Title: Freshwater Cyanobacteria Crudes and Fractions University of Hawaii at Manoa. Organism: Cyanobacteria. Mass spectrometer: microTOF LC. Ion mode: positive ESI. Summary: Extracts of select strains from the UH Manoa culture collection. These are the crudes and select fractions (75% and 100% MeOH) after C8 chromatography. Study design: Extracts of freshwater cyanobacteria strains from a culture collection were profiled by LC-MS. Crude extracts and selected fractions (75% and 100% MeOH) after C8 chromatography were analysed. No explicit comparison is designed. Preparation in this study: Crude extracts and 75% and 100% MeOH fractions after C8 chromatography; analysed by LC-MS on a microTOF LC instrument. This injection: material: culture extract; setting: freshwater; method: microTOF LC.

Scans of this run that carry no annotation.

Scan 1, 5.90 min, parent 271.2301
<mz>158.1922 189.0536 197.0418 212.9929 213.0673 215.1846 221.0116 221.1727 223.0728 225.2296 231.0717 234.7706 235.2201 241.1027 243.0962 245.1779 247.0980 248.0809 253.1318 259.1247 269.2049 271.2273</mz>
<intensity>52.93 60.78 21.56 41.17 50.98 52.93 13.72 17.64 52.93 47.03 45.08 19.61 37.25 74.49 72.54 43.13 56.84 15.68 47.03 56.84 17.64 100.00</intensity>

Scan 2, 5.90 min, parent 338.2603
<mz>163.0879 175.1386 202.0572 212.2378 213.2390 222.9871 229.0917 245.0538 246.1998 248.1926 257.2299 260.1313 262.1503 276.1520 278.1775 281.1103 293.0005 294.1801 297.3436 298.3475 302.2870 307.1445 308.1731 327.1720 333.2018 335.2132 335.3229 338.2632</mz>
<intensity>8.33 10.07 8.68 31.25 10.07 10.42 10.42 11.11 94.78 16.66 9.03 10.42 9.38 9.03 10.42 10.42 12.15 8.68 23.96 14.93 9.72 12.15 9.38 10.77 9.03 8.68 15.62 100.00</intensity>

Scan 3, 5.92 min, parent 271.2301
<mz>172.0313 189.0711 197.0508 198.0991 209.0575 210.1095 215.0725 217.8296 219.0789 223.2005 227.0605 230.1059 232.1021 242.0439 243.0863 244.1310 245.0681 251.0920 251.2031 254.9958 259.1042 263.0818</mz>
<intensity>50.00 16.07 37.52 28.57 25.00 53.60 42.89 19.65 42.89 58.97 25.00 48.22 33.95 14.29 23.22 32.15 69.67 12.50 48.22 50.00 51.82 100.00</intensity>

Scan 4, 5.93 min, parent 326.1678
<mz>157.0238 160.9944 166.0233 171.1212 189.0361 206.1207 209.0667 231.1417 242.9571 246.2370 246.9277 253.1740 255.0874 255.2300 257.1072 278.1640 279.1622 286.2098 291.1653 299.0434 299.1537 301.1807 305.1591 307.0998 309.1760 310.1822 321.1701 324.2534</mz>
<intensity>19.83 29.75 19.83 19.83 26.44 21.49 19.83 22.32 23.14 23.97 20.66 22.32 22.32 35.53 25.63 24.80 23.14 21.49 19.83 23.14 24.80 19.83 27.27 20.66 100.00 19.83 37.19 20.66</intensity>

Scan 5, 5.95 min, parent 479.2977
<mz>192.0453 193.0536 205.0909 211.0715 212.0079 224.1499 233.1034 238.9892 269.0899 291.1953 292.1978 307.1945 326.1533 327.1882 335.2295 336.1707 345.1971 349.1929 351.7443 357.2036 369.1740 372.2387 391.9114 401.1521 423.2479 476.3706 477.2979 479.2983</mz>
<intensity>2.66 2.98 3.76 2.51 2.74 2.59 2.74 2.66 3.21 26.25 9.80 2.98 2.90 3.21 2.90 2.82 3.37 3.21 2.59 6.19 2.82 2.66 4.00 2.59 3.06 5.88 11.91 100.00</intensity>

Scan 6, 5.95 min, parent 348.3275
<mz>183.0631 214.2563 215.2501 226.2523 229.0628 231.0545 237.0617 240.2715 241.2768 247.1681 251.2233 254.2550 255.1078 256.2702 257.2648 258.2737 266.1908 273.1834 283.1446 309.1741 310.1682 327.1869 329.1996 341.2318 345.1912 345.3867 346.3118 348.3293</mz>
<intensity>2.57 6.77 3.92 5.56 2.35 2.14 2.14 49.37 10.34 2.14 2.14 4.42 2.42 51.12 10.49 2.42 2.42 2.35 2.71 3.14 2.50 5.21 4.85 2.35 4.85 3.99 32.45 100.00</intensity>

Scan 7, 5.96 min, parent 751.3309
<mz>211.0941 213.0440 231.0580 264.9753 282.9830 285.1353 300.9890 304.2996 307.1556 313.2733 335.2107 337.2394 389.2254 393.2599 480.2697 493.1336 513.0991 521.3454 522.3540 523.3631 524.3644 526.3113 577.2321 578.2391 579.2701 595.2460 749.3788 751.3274</mz>
<intensity>5.90 6.64 13.38 8.85 16.86 14.12 19.18 10.96 8.22 11.07 6.32 7.48 11.27 5.69 8.33 7.48 14.01 5.80 6.95 74.61 24.45 6.01 27.61 10.22 8.43 10.53 10.53 100.00</intensity>

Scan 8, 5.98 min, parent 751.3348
<mz>211.0971 249.0638 267.1260 285.1319 304.3000 309.2420 313.2742 393.2558 481.3128 505.3484 523.3599 524.3664 525.3307 577.2399 578.2415 595.2487 731.3752 749.3826 751.3339</mz>
<intensity>5.26 3.02 3.46 11.74 3.05 3.26 6.85 3.53 3.70 3.87 100.00 25.37 5.84 9.78 4.55 4.00 3.50 18.97 27.32</intensity>

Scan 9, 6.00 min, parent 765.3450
<mz>227.0635 245.0706 263.0846 264.0851 264.9687 282.9816 300.9927 301.0963 313.2742 359.0287 369.2317 393.2621 394.2726 487.2327 509.1024 527.1050 539.3264 541.2860 557.3369 577.2393 578.2341 579.2396 595.2454 596.2584 723.3357 763.3505 763.4333 765.3461</mz>
<intensity>3.78 8.61 8.75 4.46 9.56 7.75 5.29 6.15 3.92 3.19 2.87 14.71 3.14 2.92 6.42 7.06 9.43 2.92 3.87 27.98 9.66 3.37 10.02 3.64 4.65 3.60 6.24 100.00</intensity>

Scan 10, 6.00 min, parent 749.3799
<mz>211.0983 213.0490 231.0574 249.0640 264.9744 285.1328 313.2780 353.2643 393.2626 394.3128 513.1038 521.3514 523.3618 524.3655 525.3500 577.2416 595.2403 747.4630 749.3797</mz>
<intensity>4.47 4.07 7.09 3.89 5.88 9.33 6.25 3.92 8.86 3.34 3.78 3.56 100.00 28.88 6.32 7.30 3.63 3.74 15.55</intensity>

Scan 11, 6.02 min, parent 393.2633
<mz>189.0361 209.0258 220.1217 235.2103 248.2039 254.2479 255.2578 257.1095 259.0837 262.2201 273.2677 279.1425 279.9786 290.2599 291.2464 297.7001 304.2732 325.1809 327.1835 343.1810 345.1943 347.1210 359.1593 371.2064 374.7148 390.3398 391.2701 393.2620</mz>
<intensity>3.35 3.24 3.78 3.35 9.72 5.83 4.75 3.45 4.10 3.45 3.45 3.35 3.89 3.99 3.99 3.99 3.89 3.45 6.16 5.72 13.28 3.45 3.45 3.67 3.35 12.31 5.29 100.00</intensity>

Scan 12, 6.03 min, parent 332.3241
<mz>212.2418 296.3340 297.3379 330.3204</mz>
<intensity>4.66 100.00 24.11 4.36</intensity>

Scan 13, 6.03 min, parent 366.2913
<mz>238.2558 239.2641 246.1970 274.2346 276.2305 294.3208 330.3178 331.3235 332.3091 366.2912</mz>
<intensity>47.63 4.12 8.02 11.16 4.08 7.64 100.00 15.81 6.11 69.04</intensity>

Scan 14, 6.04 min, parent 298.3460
<mz>156.1793 158.1949 159.1943 184.2064 186.2271 296.3347</mz>
<intensity>6.42 14.96 10.65 9.45 47.62 100.00</intensity>

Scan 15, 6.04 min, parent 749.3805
<mz>211.0980 249.0733 285.1362 313.2797 353.2599 393.2670 493.1284 505.3438 511.1407 521.3438 523.3613 524.3671 525.3547 577.2456 579.2762 595.2459 731.3656 747.4274 749.3807</mz>
<intensity>3.19 4.20 12.07 4.72 3.15 3.02 3.54 3.19 4.77 6.74 100.00 32.25 3.76 14.00 3.19 4.99 3.67 3.89 18.95</intensity>

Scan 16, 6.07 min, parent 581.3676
<mz>215.1379 229.0724 245.0691 246.1419 248.1412 263.0903 272.1350 291.1683 307.1551 309.2431 321.1735 325.1685 327.1861 328.1792 341.1689 343.1810 345.1987 346.1953 371.2466 393.2502 398.2394 399.2383 407.2404 408.7331 472.3075 509.2761 579.3272 581.3696</mz>
<intensity>2.28 2.49 2.15 1.90 1.85 2.36 4.17 2.19 3.54 2.49 2.91 13.10 4.34 1.85 2.70 14.40 5.01 2.65 2.99 2.49 9.35 3.07 8.93 1.85 1.90 2.23 3.92 100.00</intensity>

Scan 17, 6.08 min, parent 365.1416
<mz>197.0134 215.0265 238.2557 239.2643 240.2711 243.1045 244.1032 246.1983 274.2315 294.3187 330.3186 331.3169 365.1403</mz>
<intensity>0.66 1.20 4.06 1.14 0.65 3.41 0.59 0.58 1.48 0.56 12.16 1.73 100.00</intensity>

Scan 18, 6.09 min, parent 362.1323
<mz>160.9956 163.0832 179.0016 197.0136 198.0183 215.0247 215.1341 219.0342 238.2522 240.0942 243.1004 247.1248 254.1212 255.0742 283.0266 284.0388 284.2985 294.3165 295.0859 319.0495 323.0593 330.3150 331.2035 339.0569 341.0753 357.0604 359.0810 360.3230</mz>
<intensity>16.38 12.66 36.72 44.65 12.90 100.00 12.90 15.38 25.32 17.37 40.45 10.67 10.92 10.67 10.17 11.41 9.68 10.42 13.89 10.92 9.43 70.21 14.15 13.40 22.08 10.42 22.58 9.92</intensity>

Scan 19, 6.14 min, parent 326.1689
<mz>133.0255 157.0957 165.0720 169.0625 179.0150 182.1931 187.0780 197.0597 211.0660 212.2586 214.9136 215.0351 227.1331 228.1376 233.0645 235.1726 265.1103 268.2749 269.1108 271.1538 285.1324 300.1688 304.1245 307.1668 309.1722 310.1642 311.1569</mz>
<intensity>9.74 7.67 6.79 7.97 7.08 8.85 9.14 11.51 8.56 8.85 8.56 7.97 17.41 7.97 9.74 8.26 9.14 23.60 7.08 7.08 7.97 8.26 7.37 19.76 100.00 17.99 9.74</intensity>

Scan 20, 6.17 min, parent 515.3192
<mz>160.9944 183.0372 232.0633 237.9851 240.2670 257.1481 301.1083 310.1458 315.2148 344.1583 355.2319 362.1247 363.1327 365.1698 367.2396 381.0966 399.1029 399.2266 428.2267 455.1105 493.2898 494.3115 503.1390 512.3104 512.4659 513.3165 513.4759 515.3186</mz>
<intensity>4.56 4.18 4.18 4.18 5.32 5.20 5.32 4.31 4.94 4.56 5.20 15.33 5.58 5.45 4.56 6.72 5.07 5.83 5.45 4.18 4.31 6.84 11.15 5.83 7.86 7.86 5.96 100.00</intensity>

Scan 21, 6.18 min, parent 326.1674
<mz>163.0390 177.0758 182.0468 201.1250 220.0366 221.1348 227.1374 237.1107 251.1425 261.2165 265.1519 267.2677 271.1223 279.3177 281.1210 285.2832 289.2243 291.1050 293.0550 295.1101 296.3379 299.1867 305.2037 309.2010 313.0982 316.2261 323.2129 324.3255</mz>
<intensity>42.16 37.35 32.52 39.77 33.74 32.52 33.74 28.91 31.32 30.13 43.38 100.00 44.58 27.71 39.77 32.52 30.13 32.52 34.94 28.91 38.55 49.39 31.32 48.19 34.94 31.32 37.35 31.32</intensity>

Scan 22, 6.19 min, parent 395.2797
<mz>165.0965 173.1367 228.9856 236.1618 251.0718 261.0368 264.2081 267.2944 271.1223 283.1661 289.0917 292.2263 319.1916 323.3504 328.1942 329.1996 337.2156 347.0973 349.1310 358.2660 371.2107 371.7101 373.2233 382.2547 389.2784 392.3241 393.2670 395.2803</mz>
<intensity>3.89 5.95 3.52 6.68 4.50 3.89 6.20 3.40 4.25 4.01 3.64 4.74 3.89 4.01 4.74 4.98 4.25 3.89 3.77 3.77 7.29 4.37 4.25 3.52 3.52 13.49 8.26 100.00</intensity>

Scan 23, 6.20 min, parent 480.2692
<mz>219.0275 228.0605 261.0265 291.1647 292.1664 307.1595 309.1766 310.1778 321.0612 327.1927 328.1898 335.1557 336.1551 336.6553 337.1511 338.1601 345.0393 345.1595 345.6656 371.2064 373.2109 381.2276 416.2809 462.2556 462.7573 463.2575 477.3170 478.2833</mz>
<intensity>6.17 7.58 18.51 52.98 7.71 12.47 100.00 8.87 6.68 31.88 10.16 9.51 56.93 24.80 9.77 6.17 7.32 26.22 7.71 6.81 5.91 6.04 6.04 64.89 30.98 14.53 9.12 13.76</intensity>

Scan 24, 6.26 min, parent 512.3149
<mz>217.0385 239.2371 257.1423 266.1500 267.1558 275.1542 293.0560 295.1930 311.0672 313.2772 331.2178 347.1664 384.1955 393.1996 431.2860 431.7881 432.2861 432.7936 466.2910 467.2917 509.3310 510.4622 512.3143</mz>
<intensity>2.88 4.90 3.80 96.09 3.20 33.59 16.48 5.95 8.01 9.01 5.72 6.59 4.62 3.98 27.73 27.20 5.54 3.62 4.49 3.98 4.67 5.13 100.00</intensity>

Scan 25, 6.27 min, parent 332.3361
<mz>212.2405 213.2439 214.2558 240.2715 241.2747 296.3358 330.3191 332.3331</mz>
<intensity>16.92 3.65 2.31 24.00 3.99 0.90 2.27 100.00</intensity>

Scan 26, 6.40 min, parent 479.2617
<mz>263.1275 264.1297 272.1309 291.1682 307.1609 308.1703 309.2411 310.2520 316.1406 321.0472 325.1720 326.1729 328.1959 328.6971 336.1567 343.1814 344.1633 344.6524 345.1622 353.1555 363.1798 389.2317 389.7289 390.2349 470.2561 470.7642 471.2670 477.2925</mz>
<intensity>10.39 4.02 7.81 5.04 38.82 5.39 7.23 3.12 3.36 3.09 66.21 11.95 6.56 3.12 3.16 100.00 32.15 17.42 4.45 4.10 3.16 3.71 4.49 5.23 9.61 6.80 4.53 9.73</intensity>

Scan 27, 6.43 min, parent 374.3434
<mz>133.0623 226.2256 227.1020 237.1500 239.2407 240.2719 241.2744 242.2873 243.3008 243.9476 249.1199 256.2596 257.1890 268.3089 282.2909 284.2978 290.0836 314.7090 333.1437 340.3610 341.1442 346.1953 353.2030 370.2613 371.3661 372.2255 372.7164 374.3434</mz>
<intensity>1.22 1.11 1.30 1.07 25.44 28.42 5.29 10.37 2.15 1.33 1.18 1.18 1.63 2.15 2.59 1.59 1.26 1.15 1.37 1.26 1.44 1.11 2.89 1.44 2.15 3.19 5.11 100.00</intensity>

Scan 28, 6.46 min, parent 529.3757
<mz>215.1286 233.0468 247.2093 248.2139 254.1517 261.2222 269.1631 273.2150 277.0981 284.1678 289.2560 291.2322 292.2350 323.1643 325.1885 333.1553 335.2556 350.2158 359.2287 393.2249 394.1812 397.6905 403.2299 434.1036 513.3660 523.2883 526.3080 527.2759</mz>
<intensity>8.69 31.57 100.00 20.56 7.84 8.05 8.26 12.71 8.90 44.92 10.38 74.80 19.91 12.29 8.26 7.63 8.90 11.02 15.47 8.90 8.69 8.47 23.73 8.90 8.05 7.84 11.87 35.18</intensity>

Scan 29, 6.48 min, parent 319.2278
<mz>205.0036 208.0725 220.2069 221.0780 223.0728 230.1059 232.2187 233.0743 237.1009 247.0780 250.1132 253.0756 253.1568 260.2341 261.0368 261.1326 269.1317 271.1643 277.1486 282.3159 285.1755 291.1703 295.2197 313.9630 317.1857 319.2304</mz>
<intensity>4.68 7.02 4.68 6.14 5.55 7.31 7.02 4.68 8.48 7.02 6.43 7.60 5.85 7.02 10.24 5.85 5.85 7.31 9.94 13.75 7.60 5.85 8.48 4.97 9.94 100.00</intensity>

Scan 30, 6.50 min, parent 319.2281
<mz>178.1036 182.0985 203.1006 207.0990 237.1500 245.1579 246.1670 255.1282 269.1004 271.2008 273.1171 282.3138 287.1380 293.1423 295.1649 296.3379 302.2155 303.1647 312.1923 313.2268 313.2562 316.3394 317.2010 319.2239</mz>
<intensity>3.83 4.29 8.27 2.45 3.52 2.60 3.06 4.29 3.22 3.22 4.14 3.67 2.91 2.45 2.30 2.91 4.29 3.37 3.98 2.76 4.44 3.37 2.60 100.00</intensity>

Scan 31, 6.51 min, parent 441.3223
<mz>218.0837 231.2192 240.1337 247.2079 248.2126 260.1313 262.1588 270.1995 273.1518 275.1156 276.0249 291.2375 309.1699 313.0827 315.1784 327.1902 337.2123 339.2164 343.2404 353.2098 355.3040 358.1815 361.3129 365.2129 371.2148 380.3130 391.6717 414.9294</mz>
<intensity>21.72 20.57 20.57 100.00 32.01 16.58 33.15 17.14 37.13 21.72 18.86 28.00 20.00 23.43 33.15 22.29 26.86 23.43 17.71 26.86 22.29 16.58 19.43 16.58 24.00 18.86 18.29 20.57</intensity>

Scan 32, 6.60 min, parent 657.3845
<mz>313.2729 319.2290 331.2322 342.2806 344.6670 361.2344 363.2504 375.2464 397.7251 401.1422 402.1543 406.2294 417.1175 461.2505 475.3240 478.2602 483.3730 484.3699 497.3137 498.3141 521.2983 539.3180 585.3896 594.1826 653.4280 654.4288 655.4202 657.3859</mz>
<intensity>4.94 7.50 1.52 1.97 2.35 1.69 3.97 2.73 1.69 5.39 2.49 2.83 2.38 1.52 1.90 2.62 8.67 3.04 13.57 5.91 1.59 2.18 2.07 1.55 19.69 30.42 18.14 100.00</intensity>

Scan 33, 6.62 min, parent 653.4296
<mz>228.1449 257.0861 281.1661 303.1469 313.2796 321.2531 323.2274 325.1735 329.2118 332.3218 343.1730 347.1795 347.2528 351.1917 352.1988 375.2419 401.1367 483.3747 484.3648 497.3137 504.3088 553.2943 649.4480 649.9322 650.4406 651.3877 651.7149 653.4274</mz>
<intensity>0.72 0.63 1.75 0.62 0.98 0.70 0.99 0.72 1.87 0.80 0.80 0.73 0.80 4.00 0.95 1.08 0.63 2.50 1.17 1.26 0.78 1.28 1.57 0.63 1.58 5.05 0.66 100.00</intensity>

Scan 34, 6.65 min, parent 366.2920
<mz>167.0763 177.1182 183.1925 194.9447 212.2371 213.2441 217.0720 227.1374 238.2553 239.2652 240.2731 241.2908 269.1108 274.2340 275.2439 276.2321 289.1073 293.0551 312.1360 323.2097 325.3628 327.0787 330.3109 355.1927 358.1212 363.2826 364.2820 366.2952</mz>
<intensity>4.16 3.39 3.28 3.28 3.17 3.28 3.61 3.28 13.67 5.58 11.60 3.17 3.72 36.99 4.38 8.75 3.39 3.28 3.61 5.47 6.57 5.14 5.80 5.47 3.83 4.60 7.00 100.00</intensity>

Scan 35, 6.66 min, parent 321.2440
<mz>160.9864 186.1376 221.0590 225.1914 235.2006 240.1436 241.0334 243.0565 248.1814 264.2807 265.1623 267.0131 267.1277 271.1538 272.1624 273.1413 283.0160 284.2935 291.2464 298.1842 301.1747 302.2820 307.2004 310.9096 316.0561 318.3172 319.2280 321.2448</mz>
<intensity>16.75 7.24 5.88 6.79 10.41 9.95 10.86 10.41 9.50 6.34 11.77 6.34 7.24 8.14 8.14 16.28 11.77 11.31 11.31 7.69 6.79 5.88 10.86 6.34 8.60 43.90 100.00 51.12</intensity>

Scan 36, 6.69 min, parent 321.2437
<mz>130.8365 157.0318 163.0635 181.0591 184.2120 221.1064 227.1086 228.2242 235.1517 241.2809 243.0963 245.0282 258.0382 263.1007 263.2248 265.2557 269.9690 270.9229 273.0886 273.1834 277.1274 284.2935 303.1692 318.3042 319.2232 319.3084 319.7303 321.2417</mz>
<intensity>7.14 12.85 8.57 11.90 15.71 9.05 10.47 4.76 9.05 13.81 4.28 10.95 8.57 10.00 7.14 14.28 15.23 9.05 9.52 12.85 8.09 9.05 7.62 10.47 100.00 19.52 10.47 91.89</intensity>

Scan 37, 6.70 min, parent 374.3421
<mz>200.2040 204.0647 211.0623 214.2320 221.1254 230.1349 230.9382 235.0638 239.0681 240.2673 242.2846 243.2934 244.2904 257.0766 259.1051 267.1068 275.1149 278.0408 279.9786 289.1181 293.1751 329.2844 349.1668 355.2212 357.3616 371.4152 372.3495 374.3423</mz>
<intensity>7.81 5.42 6.07 5.21 6.29 6.94 5.64 5.42 5.86 8.68 31.23 27.34 6.07 6.07 5.21 6.07 8.89 6.29 5.64 5.42 7.81 9.11 5.64 11.50 5.64 9.11 6.94 100.00</intensity>

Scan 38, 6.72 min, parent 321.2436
<mz>169.0596 186.2159 207.0806 208.0725 217.1058 218.0461 219.0921 223.9209 232.0633 237.0911 257.1890 262.7228 265.1830 268.1497 277.2336 279.1153 281.1531 284.2076 301.1083 303.2358 305.2706 312.0008 316.6683 318.3080 319.2314 319.3246 321.2446</mz>
<intensity>11.05 6.87 9.25 8.36 7.46 5.08 9.55 8.06 10.75 6.57 4.78 5.37 8.65 5.08 8.65 5.08 5.37 4.78 6.57 8.36 7.17 7.46 4.18 28.05 10.75 3.88 100.00</intensity>

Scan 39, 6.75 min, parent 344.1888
<mz>177.0249 193.0359 195.0370 213.0445 231.0562 232.0683 240.2720 242.2872 249.0681 254.2838 266.1493 269.7805 313.2722 314.2734 340.3524 341.2698 342.2724</mz>
<intensity>3.03 5.55 9.95 18.82 26.25 4.33 3.46 4.18 12.18 3.17 4.47 3.39 10.53 3.68 3.60 100.00 38.50</intensity>

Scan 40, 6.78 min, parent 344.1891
<mz>167.0434 170.1970 177.0334 183.0373 187.0345 189.0449 195.0379 213.0508 214.0547 231.0564 232.0571 242.2939 249.0683 254.2879 263.1589 275.1572 281.1852 283.1944 288.0894 293.0592 300.7103 309.1796 313.2738 325.2753 341.2702 341.3612 342.2768 342.3620</mz>
<intensity>10.78 12.27 11.15 13.01 12.27 11.90 49.44 71.73 15.25 100.00 11.15 11.52 47.58 64.70 14.12 11.15 17.10 16.72 11.90 15.25 13.01 39.77 11.15 20.81 77.34 43.12 36.79 29.74</intensity>

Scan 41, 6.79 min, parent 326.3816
<mz>184.2042 186.2239 187.2281 195.0961 210.1003 221.1823 226.1394 240.1436 240.2722 241.2809 245.0581 268.2987 269.3051 270.1157 271.3218 281.1745 283.2048 289.2590 299.2010 300.2351 302.2155 306.2180 308.2119 309.1824 319.1899 324.1533 324.3624 326.3807</mz>
<intensity>1.07 8.58 1.78 0.74 0.71 0.64 0.99 0.64 4.92 0.69 0.64 2.11 0.94 0.74 0.61 1.02 0.89 1.17 0.99 0.71 1.25 0.64 0.61 2.24 0.69 0.79 20.04 100.00</intensity>

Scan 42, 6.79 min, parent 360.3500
<mz>184.2091 186.2274 240.2718 324.3661 325.3701</mz>
<intensity>3.74 4.91 7.93 100.00 27.86</intensity>

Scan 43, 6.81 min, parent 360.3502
<mz>184.2050 186.2259 240.2708 324.3659 325.3694</mz>
<intensity>6.05 4.07 11.00 100.00 22.64</intensity>

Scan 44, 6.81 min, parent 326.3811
<mz>184.2113 186.2258 204.0920 234.9270 240.2749 241.2809 247.2684 254.1822 256.1372 258.7350 260.1827 263.2661 268.3055 270.3181 277.0638 281.1852 283.9712 284.1861 287.8081 299.1708 300.1909 303.1887 307.1892 309.1699 320.1945 324.3653 326.3807</mz>
<intensity>1.69 8.34 0.88 0.70 4.03 0.88 0.91 0.81 0.57 0.68 0.68 0.65 1.53 1.27 0.75 0.62 0.96 0.62 0.57 0.70 0.57 0.83 0.60 1.30 0.65 18.20 100.00</intensity>

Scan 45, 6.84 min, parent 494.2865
<mz>237.0224 243.0466 251.2292 291.1636 293.2110 309.0634 309.1812 313.2909 319.2022 336.1557 337.2125 338.2043 343.1735 344.1974 345.1642 350.6791 352.7137 353.1892 355.2227 371.2137 379.2083 395.2328 475.3181 476.2802 477.2810 484.7756 491.3259 492.3056</mz>
<intensity>19.36 26.11 21.61 27.47 18.46 23.41 54.50 19.81 29.72 50.43 52.70 24.76 46.40 18.91 21.16 46.40 19.36 23.41 20.71 34.22 19.81 31.07 26.11 100.00 22.96 19.36 53.60 23.41</intensity>

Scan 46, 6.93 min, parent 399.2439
<mz>264.1375 285.1404 291.1659 292.1701 293.0586 307.1590 309.1772 310.1828 311.1887 325.1675 327.1892 328.1908 358.3447 360.3276 381.7373 396.3197</mz>
<intensity>4.07 3.36 43.26 7.67 3.32 7.11 100.00 18.86 3.63 5.04 45.78 8.63 5.23 3.56 4.79 4.75</intensity>

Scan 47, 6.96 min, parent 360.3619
<mz>184.2093 186.2246 240.2712 241.2744 242.2865 268.2999 324.3651 325.3668 358.3604</mz>
<intensity>6.10 5.45 73.35 10.54 4.68 5.45 100.00 25.17 7.42</intensity>

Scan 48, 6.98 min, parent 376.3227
<mz>184.2034 187.1217 205.1041 211.0438 214.2227 218.1873 225.1914 243.1237 254.2872 256.2641 257.2811 266.2863 268.3067 269.3085 270.3221 282.3027 283.3270 284.2957 312.0292 322.3082 326.3376 328.2635 333.3066 338.3413 353.2044 373.2726 374.3532 376.3273</mz>
<intensity>2.06 2.64 2.39 2.39 2.23 1.90 2.56 2.39 2.72 1.90 2.39 2.31 14.01 4.29 2.97 4.12 1.98 14.59 2.72 2.14 2.23 2.64 2.23 2.31 1.98 3.38 10.96 100.00</intensity>

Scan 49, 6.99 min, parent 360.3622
<mz>184.2079 186.2255 220.1862 240.2719 241.2755 242.2871 268.3024 324.3658 325.3683 326.3763 358.3583</mz>
<intensity>4.17 7.24 3.30 90.56 13.65 6.61 8.30 100.00 26.51 3.14 4.53</intensity>

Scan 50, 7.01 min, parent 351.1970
<mz>153.0240 171.0332 183.0373 189.0449 206.0546 209.0536 213.0394 227.0621 229.0821 231.0483 245.0750 246.0792 249.0647 256.2698 263.0878 264.0886 265.0896 279.1686 299.0876 310.3546 311.0670 313.7259 314.2794 323.1671 339.2095 342.1745 348.7619 351.1946</mz>
<intensity>11.87 19.49 20.34 19.49 13.56 35.18 13.13 100.00 12.71 15.26 88.96 12.29 33.89 13.13 33.06 11.87 12.29 13.13 12.71 19.49 13.98 14.83 19.91 12.29 11.87 14.40 11.87 14.83</intensity>

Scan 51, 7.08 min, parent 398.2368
<mz>263.1266 266.2861 272.1335 291.1672 307.1617 308.1680 309.1790 325.1716 326.1747 327.1852 343.1820 344.1860 389.2291 396.3174</mz>
<intensity>4.24 3.49 5.39 6.85 32.84 4.80 10.82 64.65 17.20 5.59 100.00 21.51 6.58 4.96</intensity>
